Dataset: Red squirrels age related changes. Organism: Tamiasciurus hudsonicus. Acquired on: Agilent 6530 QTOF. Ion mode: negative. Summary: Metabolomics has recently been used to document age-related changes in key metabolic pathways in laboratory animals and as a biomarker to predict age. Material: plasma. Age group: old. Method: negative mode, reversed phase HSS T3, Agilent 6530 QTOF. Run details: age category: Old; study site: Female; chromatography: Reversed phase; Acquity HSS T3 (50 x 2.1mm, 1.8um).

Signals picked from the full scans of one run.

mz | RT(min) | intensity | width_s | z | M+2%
347.186 | 14.61 | 1.9e3 | 6 | 1 | -
527.250 | 14.63 | 2.1e3 | 6 | 1 | -
259.816 | 14.67 | 1.3e3 | 40 | - | -
735.320 | 14.68 | 2.6e3 | 5 | 1 | 15
539.250 | 14.68 | 1.4e3 | 6 | - | -
134.866 | 14.68 | 1.7e3 | 24 | - | -
439.162 | 14.74 | 2.5e3 | 5 | 1 | -
653.354 | 14.76 | 1.6e3 | 6 | 1 | -
207.931 | 14.77 | 1.5e3 | 19 | - | -
511.255 | 14.82 | 4.4e3 | 9 | - | -
349.203 | 14.83 | 1.9e3 | 5 | - | -
413.197 | 14.83 | 1.7e3 | 12 | 1 | -
525.241 | 14.86 | 2.0e3 | 6 | - | -
512.259 | 14.86 | 1.5e3 | 9 | - | -
441.177 | 14.87 | 7.6e3 | 5 | 1 | -
289.141 | 14.87 | 1.3e3 | 5 | - | -
491.228 | 14.88 | 3.4e3 | 5 | 1 | 12
721.341 | 14.88 | 1.6e3 | 5 | 1 | -
206.972 | 14.89 | 1.2e3 | 14 | - | -
271.835 | 14.89 | 1.2e3 | 66 | - | -
527.251 | 14.92 | 2.3e3 | 14 | 1 | 28
429.209 | 14.93 | 1.6e3 | 6 | 1 | -
259.190 | 14.95 | 1.3e3 | 4 | - | -
443.192 | 15.00 | 1.2e3 | 3 | - | -
171.102 | 15.01 | 1.8e3 | 9 | - | -
190.928 | 15.02 | 2.1e3 | 316 | - | -
253.145 | 15.03 | 2.2e3 | 6 | 1 | -
265.191 | 15.03 | 1.4e3 | 5 | - | -
253.143 | 15.03 | 2.1e3 | 9 | 1 | -
511.255 | 15.04 | 6.7e3 | 7 | 1 | -
225.112 | 15.04 | 2.1e3 | 5 | - | -
653.354 | 15.09 | 6.9e3 | 5 | 1 | 11
665.317 | 15.09 | 1.7e3 | 7 | 1 | -
523.221 | 15.10 | 4.5e3 | 6 | 1 | -
507.224 | 15.10 | 1.4e3 | 17 | 1 | -
667.332 | 15.12 | 1.7e3 | 5 | 1 | -
423.151 | 15.12 | 1.3e3 | 8 | - | -
581.257 | 15.13 | 2.9e3 | 5 | 1 | -
161.045 | 15.13 | 1.7e3 | 70 | - | -
207.930 | 15.13 | 1.6e3 | 31 | - | -
571.232 | 15.13 | 1.2e3 | 5 | 1 | 38
255.822 | 15.17 | 4.0e3 | 297 | - | -
525.262 | 15.17 | 1.5e3 | 4 | - | -
493.245 | 15.18 | 2.3e3 | 5 | 1 | 18
427.195 | 15.18 | 1.3e3 | 6 | - | -
351.217 | 15.19 | 1.6e3 | 5 | - | -
259.816 | 15.19 | 1.3e3 | 70 | - | -
267.848 | 15.20 | 1.4e3 | 113 | - | -
345.170 | 15.21 | 6.7e3 | 5 | 1 | 6
287.103 | 15.21 | 2.6e3 | 5 | - | -
365.126 | 15.21 | 2.4e3 | 5 | - | -
217.865 | 15.21 | 1.7e3 | 34 | - | -
269.839 | 15.21 | 1.7e3 | 144 | - | -
359.104 | 15.21 | 1.6e3 | 6 | - | -
415.194 | 15.21 | 1.5e3 | 7 | - | -
160.842 | 15.22 | 4.2e3 | 33 | - | -
129.092 | 15.22 | 2.1e3 | 5 | - | -
221.843 | 15.22 | 1.6e3 | 55 | - | -
413.163 | 15.22 | 1.3e3 | 8 | 1 | -
207.836 | 15.23 | 5.0e3 | 493 | - | -
219.847 | 15.23 | 2.1e3 | 146 | - | -
265.122 | 15.23 | 1.4e3 | 4 | - | -
257.819 | 15.24 | 3.5e3 | 368 | - | -
251.097 | 15.24 | 3.0e3 | 16 | - | -
289.109 | 15.24 | 1.7e3 | 8 | - | -
164.836 | 15.24 | 1.4e3 | 13 | - | -
265.851 | 15.25 | 1.9e3 | 82 | - | -
221.118 | 15.26 | 6.2e3 | 6 | - | -
509.240 | 15.26 | 5.8e3 | 9 | - | -
187.133 | 15.29 | 1.3e3 | 6 | - | -
653.353 | 15.29 | 1.2e3 | 5 | - | -
291.160 | 15.30 | 2.8e3 | 4 | - | -
193.089 | 15.31 | 2.3e3 | 7 | - | -
511.254 | 15.33 | 4.2e3 | 6 | 1 | -
134.869 | 15.33 | 1.8e3 | 6 | - | -
683.257 | 15.34 | 2.4e3 | 9 | 1 | -
523.226 | 15.36 | 1.8e3 | 9 | 1 | -
329.160 | 15.37 | 1.6e3 | 5 | - | -
507.223 | 15.40 | 1.2e3 | 8 | - | -
507.228 | 15.41 | 1.3e3 | 8 | - | -
417.196 | 15.44 | 2.8e3 | 13 | 1 | -
199.133 | 15.44 | 1.8e3 | 7 | - | -
399.193 | 15.44 | 1.4e3 | 5 | - | -
277.109 | 15.46 | 1.4e3 | 4 | - | -
409.222 | 15.46 | 1.2e3 | 7 | - | -
174.956 | 15.47 | 7.4e3 | 780 | - | -
134.865 | 15.47 | 1.6e3 | 39 | - | -
635.309 | 15.49 | 2.5e3 | 5 | 1 | -
510.251 | 15.49 | 2.3e3 | 13 | - | -
251.093 | 15.50 | 2.2e3 | 9 | - | -
689.304 | 15.51 | 2.5e3 | 7 | 1 | -
217.865 | 15.52 | 1.3e3 | 11 | - | -
279.123 | 15.53 | 1.4e3 | 5 | - | -
413.200 | 15.55 | 2.3e3 | 13 | 1 | -
271.157 | 15.56 | 1.2e3 | 6 | - | -
129.128 | 15.57 | 1.8e3 | 14 | - | -
639.339 | 15.58 | 1.3e3 | 4 | - | -
581.258 | 15.61 | 2.3e3 | 5 | 1 | -
391.213 | 15.61 | 1.4e3 | 5 | - | -
313.119 | 15.62 | 1.4e3 | 5 | - | -
425.182 | 15.63 | 1.7e3 | 6 | 1 | -
173.118 | 15.64 | 3.3e3 | 7 | 1 | -
229.144 | 15.64 | 3.0e3 | 5 | 1 | -
207.931 | 15.65 | 1.4e3 | 13 | - | -
667.334 | 15.66 | 4.0e3 | 7 | - | -
571.255 | 15.66 | 2.3e3 | 10 | 1 | -
209.834 | 15.66 | 1.7e3 | 350 | - | -
523.255 | 15.68 | 1.2e3 | 9 | 1 | -
227.128 | 15.72 | 2.7e3 | 6 | 1 | -
265.850 | 15.74 | 1.3e3 | 4 | - | -
441.178 | 15.77 | 1.6e3 | 5 | - | -
271.061 | 15.79 | 1.7e3 | 5 | - | -
515.283 | 15.79 | 1.4e3 | 17 | 1 | -
313.120 | 15.80 | 2.1e3 | 6 | - | -
651.338 | 15.81 | 2.9e3 | 7 | - | -
415.197 | 15.81 | 1.6e3 | 11 | 1 | -
533.239 | 15.81 | 1.5e3 | 11 | 1 | -
265.850 | 15.81 | 1.4e3 | 3 | - | -
242.946 | 15.83 | 1.7e3 | 46 | - | -
293.141 | 15.83 | 1.6e3 | 6 | - | -
411.238 | 15.84 | 1.5e3 | 3 | 1 | -
207.930 | 15.84 | 1.3e3 | 14 | - | -
652.341 | 15.84 | 1.2e3 | 8 | - | -
317.160 | 15.86 | 3.5e3 | 5 | 1 | -
668.337 | 15.86 | 1.7e3 | 20 | - | -
530.279 | 15.89 | 2.9e3 | 13 | 1 | -
134.892 | 15.89 | 1.2e3 | 7 | - | -
272.170 | 15.91 | 2.5e3 | 4 | - | -
277.109 | 15.91 | 1.7e3 | 4 | - | -
669.344 | 15.91 | 1.4e3 | 7 | 1 | -
509.244 | 15.92 | 2.8e3 | 8 | 1 | -
535.253 | 15.92 | 1.2e3 | 7 | 1 | -
273.076 | 15.93 | 5.3e3 | 5 | 1 | -
253.144 | 15.93 | 1.2e3 | 6 | - | -
273.077 | 15.95 | 5.5e3 | 6 | 1 | -
229.144 | 15.98 | 1.2e3 | 6 | - | -
242.948 | 15.99 | 1.5e3 | 10 | - | -
310.164 | 15.99 | 1.4e3 | 5 | - | -
233.862 | 15.99 | 1.4e3 | 92 | - | -
278.153 | 16.00 | 1.4e3 | 4 | - | -
689.303 | 16.02 | 3.1e3 | 8 | 1 | 20
331.155 | 16.04 | 3.8e3 | 5 | 1 | -
366.153 | 16.04 | 1.6e3 | 42 | - | -
393.225 | 16.05 | 1.3e3 | 4 | - | -
253.107 | 16.06 | 7.7e3 | 5 | 1 | -
243.077 | 16.06 | 3.7e3 | 6 | - | -
245.073 | 16.06 | 1.7e3 | 5 | - | -
497.274 | 16.07 | 4.0e3 | 5 | 1 | 13
321.094 | 16.07 | 1.2e3 | 6 | - | -
308.065 | 16.08 | 3.3e3 | 22 | - | -
317.066 | 16.10 | 4.6e3 | 5 | 1 | -
514.278 | 16.11 | 3.0e3 | 12 | 1 | -
509.249 | 16.12 | 2.0e3 | 8 | 1 | -
279.124 | 16.13 | 2.5e3 | 5 | - | -
653.353 | 16.17 | 2.0e3 | 6 | 1 | -
217.865 | 16.18 | 1.5e3 | 45 | - | -
415.195 | 16.18 | 1.2e3 | 9 | - | -
257.175 | 16.19 | 6.1e3 | 5 | 1 | -
655.365 | 16.19 | 1.8e3 | 5 | 1 | -
533.240 | 16.19 | 1.7e3 | 5 | 1 | -
427.197 | 16.20 | 3.8e3 | 6 | 1 | 15
565.264 | 16.20 | 1.2e3 | 6 | - | -
529.300 | 16.21 | 1.9e3 | 5 | 1 | -
667.334 | 16.23 | 8.0e3 | 5 | 1 | 16
242.951 | 16.24 | 1.3e3 | 3 | - | -
346.261 | 16.26 | 1.4e3 | 6 | - | -
215.867 | 16.27 | 1.8e3 | 13 | - | -
507.230 | 16.27 | 1.6e3 | 7 | - | -
673.306 | 16.27 | 1.2e3 | 9 | - | -
229.145 | 16.28 | 2.2e3 | 5 | - | -
205.839 | 16.29 | 5.1e3 | 495 | - | -
294.184 | 16.29 | 2.7e3 | 5 | - | -
272.187 | 16.30 | 3.3e3 | 6 | 1 | -
304.213 | 16.31 | 1.6e3 | 4 | - | -
134.891 | 16.31 | 1.5e3 | 48 | - | -
717.315 | 16.33 | 2.2e3 | 51 | - | -
207.051 | 16.33 | 1.2e3 | 32 | - | -
242.946 | 16.34 | 2.0e3 | 42 | - | -
217.863 | 16.34 | 1.2e3 | 5 | - | -
559.289 | 16.35 | 3.7e3 | 5 | 1 | -
549.259 | 16.35 | 1.7e3 | 5 | 1 | 51
527.278 | 16.36 | 3.6e3 | 5 | 1 | 45
288.620 | 16.36 | 2.2e3 | 116 | - | -
775.679 | 16.39 | 1.9e3 | 5 | - | -
689.303 | 16.41 | 2.4e3 | 9 | 1 | -
509.266 | 16.41 | 1.9e3 | 8 | - | -
257.175 | 16.41 | 1.3e3 | 5 | - | -
207.930 | 16.42 | 1.4e3 | 22 | - | -
265.851 | 16.43 | 1.7e3 | 103 | - | -
110.977 | 16.43 | 1.3e3 | 59 | - | -
511.262 | 16.43 | 1.3e3 | 7 | - | -
647.311 | 16.45 | 1.9e3 | 4 | 1 | -
217.866 | 16.47 | 1.5e3 | 41 | - | -
358.155 | 16.48 | 3.5e3 | 49 | 2 | -
493.245 | 16.50 | 1.6e3 | 6 | 1 | -
653.354 | 16.51 | 5.3e3 | 5 | 1 | 14
255.121 | 16.52 | 1.2e3 | 4 | - | -
667.334 | 16.54 | 2.4e3 | 14 | 1 | -
275.166 | 16.57 | 7.5e3 | 5 | 1 | -
651.339 | 16.58 | 6.3e3 | 6 | 1 | -
